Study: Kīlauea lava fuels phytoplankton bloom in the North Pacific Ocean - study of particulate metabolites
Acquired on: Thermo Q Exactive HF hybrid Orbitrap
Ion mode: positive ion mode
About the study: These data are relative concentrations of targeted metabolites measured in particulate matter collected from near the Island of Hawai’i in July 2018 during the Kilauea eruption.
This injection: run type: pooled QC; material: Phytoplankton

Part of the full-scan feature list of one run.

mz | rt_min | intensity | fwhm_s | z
122.4756 | 9.21 | 8.6e4 | 7 | -
214.2526 | 9.21 | 7.1e4 | 7 | -
139.1033 | 9.21 | 6.4e4 | 7 | -
166.8989 | 9.21 | 4.9e4 | 7 | -
143.0484 | 9.21 | 4.6e4 | 3 | -
101.0601 | 9.21 | 3.8e4 | 18 | -
146.8867 | 9.21 | 3.5e4 | 4 | -
208.0988 | 9.22 | 6.4e4 | 3 | -
341.1958 | 9.22 | 5.9e4 | 3 | -
295.1903 | 9.23 | 3.0e5 | 3 | 1
288.2530 | 9.23 | 6.6e4 | 3 | -
151.0051 | 9.23 | 4.7e4 | 15 | -
212.0322 | 9.25 | 1.0e5 | 366 | -
321.2422 | 9.25 | 5.8e4 | 3 | -
211.0038 | 9.26 | 3.5e4 | 16 | -
154.0049 | 9.27 | 7.6e4 | 209 | -
99.0141 | 9.28 | 4.6e4 | 9 | -
90.0089 | 9.28 | 4.3e4 | 4 | -
336.8686 | 9.28 | 3.2e4 | 7 | -
186.9809 | 9.28 | 3.1e4 | 7 | -
244.2636 | 9.29 | 1.1e5 | 4 | -
271.1902 | 9.29 | 3.9e4 | 2 | -
415.2113 | 9.30 | 7.2e4 | 3 | -
344.8096 | 9.30 | 3.2e4 | 76 | -
110.0602 | 9.30 | 3.2e4 | 44 | -
140.0107 | 9.30 | 3.1e4 | 9 | -
224.9882 | 9.30 | 3.1e4 | 14 | -
90.0088 | 9.31 | 4.7e4 | 2 | -
135.0966 | 9.31 | 3.2e4 | 3 | -
333.2059 | 9.32 | 4.2e4 | 2 | -
119.0857 | 9.33 | 4.2e4 | 16 | -
102.3009 | 9.33 | 3.9e4 | 23 | -
269.2110 | 9.34 | 5.0e4 | 3 | -
98.9846 | 9.34 | 6.4e4 | 15 | -
321.2423 | 9.35 | 1.1e5 | 3 | -
99.0141 | 9.35 | 5.5e4 | 6 | -
254.2476 | 9.36 | 8.9e4 | 4 | -
104.5323 | 9.36 | 6.7e4 | 26 | -
200.2372 | 9.36 | 5.4e4 | 4 | -
129.5357 | 9.36 | 3.6e4 | 23 | -
184.9330 | 9.36 | 3.1e4 | 25 | -
90.0086 | 9.37 | 4.4e4 | 3 | -
226.1799 | 9.38 | 5.4e4 | 3 | -
180.1746 | 9.38 | 3.9e4 | 2 | -
151.1117 | 9.38 | 3.4e4 | 21 | -
102.0880 | 9.39 | 1.7e5 | 3 | -
122.6178 | 9.39 | 9.1e4 | 6 | -
145.0730 | 9.39 | 8.0e4 | 3 | -
110.0806 | 9.39 | 7.0e4 | 12 | -
139.1035 | 9.39 | 6.7e4 | 3 | -
214.2525 | 9.39 | 6.4e4 | 5 | -
167.1256 | 9.39 | 4.7e4 | 13 | -
155.0909 | 9.39 | 3.7e4 | 3 | -
143.0484 | 9.39 | 3.6e4 | 15 | -
193.0625 | 9.39 | 3.6e4 | 13 | -
147.0733 | 9.39 | 3.3e4 | 5 | -
247.2461 | 9.39 | 3.1e4 | 16 | -
243.1955 | 9.40 | 1.4e5 | 3 | -
106.0291 | 9.40 | 8.1e4 | 41 | -
223.0126 | 9.40 | 3.1e4 | 37 | -
124.0425 | 9.40 | 1.1e5 | 1 | -
90.0086 | 9.40 | 3.3e4 | 6 | -
101.9797 | 9.41 | 2.4e5 | 6 | -
102.0904 | 9.41 | 1.5e5 | 5 | -
122.4759 | 9.41 | 1.3e5 | 3 | -
144.8899 | 9.41 | 1.2e5 | 6 | -
109.9595 | 9.41 | 9.6e4 | 4 | -
138.9316 | 9.41 | 9.5e4 | 4 | -
110.0818 | 9.41 | 6.7e4 | 3 | -
166.8993 | 9.41 | 6.4e4 | 7 | -
146.8864 | 9.41 | 5.6e4 | 10 | -
154.8888 | 9.41 | 5.2e4 | 7 | -
214.2563 | 9.41 | 4.8e4 | 5 | -
110.9780 | 9.41 | 3.3e4 | 4 | -
112.5198 | 9.41 | 3.2e4 | 9 | -
101.9807 | 9.42 | 1.6e5 | 4 | -
213.9267 | 9.42 | 6.1e4 | 9 | -
107.0495 | 9.42 | 3.9e4 | 75 | -
95.0496 | 9.43 | 1.7e5 | 7 | -
99.0140 | 9.43 | 4.1e4 | 3 | -
715.0635 | 9.43 | 3.3e4 | 22 | -
152.0388 | 9.43 | 3.2e4 | 8 | -
368.0343 | 9.44 | 4.5e4 | 3 | -
244.2271 | 9.44 | 3.2e4 | 3 | -
288.2531 | 9.45 | 1.6e5 | 4 | -
327.0078 | 9.45 | 6.6e4 | 3 | -
295.1900 | 9.45 | 3.4e4 | 3 | -
333.2058 | 9.45 | 3.3e4 | 3 | -
99.0133 | 9.46 | 3.7e4 | 4 | -
141.0138 | 9.47 | 1.1e5 | 343 | -
123.0459 | 9.48 | 3.2e5 | 390 | -
90.0088 | 9.48 | 4.5e4 | 4 | -
133.5301 | 9.48 | 3.7e4 | 17 | -
135.0441 | 9.48 | 3.5e4 | 116 | -
131.5335 | 9.48 | 5.9e5 | 12 | -
112.0182 | 9.49 | 4.1e5 | 57 | -
288.2896 | 9.49 | 9.3e4 | 4 | -
99.0140 | 9.49 | 4.6e4 | 8 | -
102.3010 | 9.49 | 3.9e4 | 16 | -
295.2266 | 9.49 | 3.6e4 | 3 | -
